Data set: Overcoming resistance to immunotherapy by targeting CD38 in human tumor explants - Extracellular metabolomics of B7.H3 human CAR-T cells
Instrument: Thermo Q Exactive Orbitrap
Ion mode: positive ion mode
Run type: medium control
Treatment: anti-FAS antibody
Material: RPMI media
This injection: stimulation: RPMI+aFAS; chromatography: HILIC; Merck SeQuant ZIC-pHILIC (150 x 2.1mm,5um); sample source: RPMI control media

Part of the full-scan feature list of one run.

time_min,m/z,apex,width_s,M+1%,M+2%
8.33,479.131,2.7e5,6,-,-
8.35,74.024,2.0e6,7,-,-
8.35,697.995,7.6e5,9,38,-
8.35,286.064,6.2e5,12,-,-
8.35,951.267,4.4e5,17,-,-
8.35,166.112,3.6e5,10,-,-
8.35,166.065,3.6e5,14,-,-
8.35,285.087,2.9e5,10,-,-
8.37,308.046,6.6e5,13,-,-
8.37,158.056,4.0e5,17,-,-
8.37,246.082,2.9e5,10,-,-
8.39,229.130,6.0e5,10,-,-
8.39,387.020,5.7e5,9,-,-
8.39,73.076,4.0e5,17,-,-
8.39,372.155,3.1e5,6,-,-
8.39,493.156,3.0e5,7,-,-
8.39,498.111,2.7e5,7,-,-
8.39,233.028,2.7e5,10,-,-
8.39,577.084,2.6e5,8,-,-
8.41,304.087,2.8e6,12,5,-
8.41,309.042,2.8e6,14,7,-
8.41,287.060,2.3e6,12,-,-
8.41,440.157,2.2e6,12,25,-
8.41,395.133,1.9e6,9,20,-
8.41,279.119,1.6e6,17,15,-
8.41,373.151,9.1e5,10,-,-
8.41,225.048,8.6e5,9,-,-
8.41,394.137,6.4e5,8,-,-
8.41,301.139,6.0e5,23,-,-
8.41,251.039,5.5e5,13,-,-
8.41,499.108,5.3e5,10,-,-
8.41,382.064,4.9e5,10,-,-
8.41,354.103,4.7e5,22,-,-
8.41,296.098,4.1e5,15,-,-
8.41,376.086,4.1e5,27,-,-
8.41,390.178,4.0e5,8,-,-
8.41,226.082,3.6e5,36,-,-
8.41,407.188,3.0e5,31,-,-
8.41,331.024,3.0e5,10,-,-
8.43,185.056,2.7e6,12,10,-
8.43,167.045,9.4e5,10,-,-
8.43,303.090,7.2e5,13,-,-
8.43,218.077,7.0e5,9,-,-
8.43,152.048,6.9e5,75,-,-
8.43,408.060,6.3e5,12,-,-
8.43,494.152,6.2e5,9,-,-
8.43,384.167,5.0e5,15,-,-
8.43,199.083,4.9e5,8,-,-
8.43,180.095,3.5e5,9,-,-
8.43,190.119,3.5e5,12,-,-
8.43,279.159,3.3e5,73,-,-
8.43,344.091,3.3e5,9,-,-
8.43,325.016,2.7e5,12,-,-
8.43,180.094,2.7e5,8,-,-
8.43,230.102,2.6e5,20,-,-
8.45,276.144,2.2e6,10,15,-
8.45,134.081,1.7e6,6,-,-
8.45,137.035,8.1e5,10,-,-
8.45,88.039,3.3e5,8,-,-
8.47,192.087,9.9e5,12,-,-
8.47,258.110,9.0e5,13,-,-
8.47,290.124,6.1e5,39,-,-
8.47,130.098,6.0e5,14,-,-
8.47,196.061,4.3e5,10,-,-
8.47,247.058,3.2e5,8,-,-
8.47,370.152,3.1e5,9,-,-
8.49,228.196,1.1e6,67,-,-
8.49,252.108,4.9e5,12,-,-
8.49,187.072,4.7e5,13,-,-
8.49,175.085,4.1e5,10,-,-
8.49,291.119,3.5e5,26,-,-
8.49,182.033,3.1e5,18,-,-
8.49,287.081,2.9e5,8,-,-
8.49,309.099,2.7e5,6,-,-
8.49,221.113,2.7e5,13,-,-
8.51,256.093,2.3e6,12,13,-
8.51,160.061,2.1e6,11,7,-
8.51,349.091,1.3e6,8,-,-
8.51,344.135,1.3e6,13,18,-
8.51,127.050,1.1e6,11,-,-
8.51,326.089,8.4e5,9,-,-
8.51,194.093,6.7e5,17,-,-
8.51,177.088,6.6e5,14,-,-
8.51,327.109,6.3e5,8,-,-
8.51,250.092,6.0e5,20,-,-
8.51,277.103,5.2e5,14,-,-
8.51,209.004,4.6e5,13,-,-
8.51,203.103,4.1e5,16,-,-
8.51,212.085,3.4e5,55,-,-
8.51,195.088,3.3e5,9,-,-
8.51,279.065,3.3e5,9,-,-
8.51,290.269,3.1e5,50,-,-
8.51,379.102,3.1e5,7,-,-
8.53,129.066,1.9e6,10,-,-
8.53,217.082,1.6e6,9,-,-
8.53,298.094,1.1e6,7,-,-
8.53,86.060,1.1e6,20,-,-
8.53,698.329,1.0e6,18,-,-
8.53,143.045,8.5e5,8,-,-
8.53,303.119,6.1e5,13,-,-
8.53,698.664,4.8e5,20,-,-
8.53,211.019,4.6e5,7,-,-
8.53,222.097,4.6e5,13,-,-
8.53,287.135,4.2e5,15,-,-
8.53,303.049,4.2e5,6,-,-
8.53,331.044,4.0e5,7,-,-
8.53,209.056,3.6e5,8,-,-
8.53,262.092,3.5e5,10,-,-
8.53,348.095,2.8e5,6,-,-
8.54,405.190,1.7e6,32,18,-
8.54,189.087,1.3e6,15,-,-
8.54,220.082,7.4e5,13,-,-
8.54,207.098,7.0e5,11,-,-
8.54,260.124,4.6e5,8,-,-
8.54,155.045,4.4e5,15,-,-
8.54,164.092,4.1e5,13,-,-
8.54,190.071,3.5e5,13,-,-
8.54,228.098,2.9e5,31,-,-
8.54,278.087,2.9e5,17,-,-
8.54,245.113,2.7e5,10,-,-
8.56,147.077,2.3e6,10,-,-
8.56,262.129,2.1e6,10,11,-
8.56,393.118,1.7e6,5,-,-
8.56,166.071,9.5e5,13,-,-
8.56,172.061,8.4e5,13,-,-
8.56,377.086,7.4e5,8,-,-
8.56,233.063,7.0e5,8,-,-
8.56,235.093,6.8e5,8,-,-
8.56,140.071,5.8e5,17,-,-
8.56,325.052,5.7e5,7,-,-
8.56,232.082,4.5e5,14,-,-
8.56,392.121,4.4e5,5,-,-
8.56,238.092,4.0e5,16,-,-
8.56,213.094,3.9e5,12,-,-
8.56,275.124,3.7e5,6,-,-
8.56,324.109,3.6e5,8,-,-
8.56,338.125,3.3e5,5,-,-
8.56,193.134,3.1e5,45,-,-
8.56,168.069,2.9e5,32,-,-
8.56,304.101,2.8e5,6,-,-
8.58,347.076,2.4e6,6,-,-
8.58,341.124,1.9e6,6,-,-
8.58,263.076,1.8e6,15,9,-
8.58,286.140,1.3e6,12,-,-
8.58,372.131,1.3e6,7,-,-
8.58,388.162,1.1e6,6,-,-
8.58,363.050,8.5e5,5,-,-
8.58,382.152,8.2e5,6,-,-
8.58,375.071,7.4e5,6,-,-
8.58,275.088,7.4e5,9,-,-
8.58,183.087,6.6e5,9,-,-
8.58,346.079,6.3e5,6,-,-
8.58,470.168,6.3e5,6,-,-
8.58,289.055,6.3e5,13,-,-
8.58,216.087,5.9e5,9,-,-
8.58,142.050,4.8e5,15,-,-
8.58,218.066,4.0e5,16,-,-
8.58,346.125,3.9e5,16,-,-
8.58,258.045,3.8e5,11,-,-
8.58,371.135,3.5e5,8,-,-
8.58,190.144,3.4e5,12,-,-
8.58,166.090,3.4e5,8,-,-
8.58,195.062,3.0e5,10,-,-
8.58,261.061,2.7e5,10,-,-
8.58,230.066,2.6e5,10,-,-
8.60,335.106,3.1e6,6,-,-
8.60,307.026,3.0e6,6,-,-
8.60,370.115,2.3e6,8,13,-
8.60,160.043,2.2e6,5,-,-
8.60,204.087,1.8e6,10,-,-
8.60,307.066,1.7e6,10,-,-
8.60,165.055,1.4e6,9,-,-
8.60,407.076,1.4e6,5,-,-
8.60,390.106,1.2e6,7,-,-
8.60,495.078,9.5e5,5,-,-
8.60,306.030,9.1e5,7,-,-
8.60,123.044,8.7e5,5,-,-
8.60,446.094,7.2e5,5,-,-
8.60,245.066,6.7e5,11,-,-
8.60,369.119,6.1e5,7,-,-
8.60,494.080,6.1e5,3,-,-
8.60,323.000,6.1e5,5,-,-
8.60,354.084,5.3e5,13,-,-
8.60,380.048,4.2e5,7,-,-
8.60,474.090,3.9e5,5,-,-
8.60,119.049,3.7e5,8,-,-
8.60,364.124,3.5e5,10,-,-
8.60,192.109,3.3e5,9,-,-
8.60,289.073,3.2e5,5,-,-
8.62,301.075,2.6e6,9,-,-
8.62,490.121,1.8e6,6,-,-
8.62,202.035,1.4e6,15,-,-
8.62,319.077,1.2e6,12,21,-
8.62,489.125,8.5e5,6,-,-
8.62,246.061,7.5e5,9,-,-
8.62,202.072,6.5e5,15,-,-
8.62,227.055,5.9e5,13,-,-
8.64,333.099,5.9e5,15,-,-
8.64,315.088,5.5e5,14,-,-
8.64,574.196,4.1e5,10,-,-
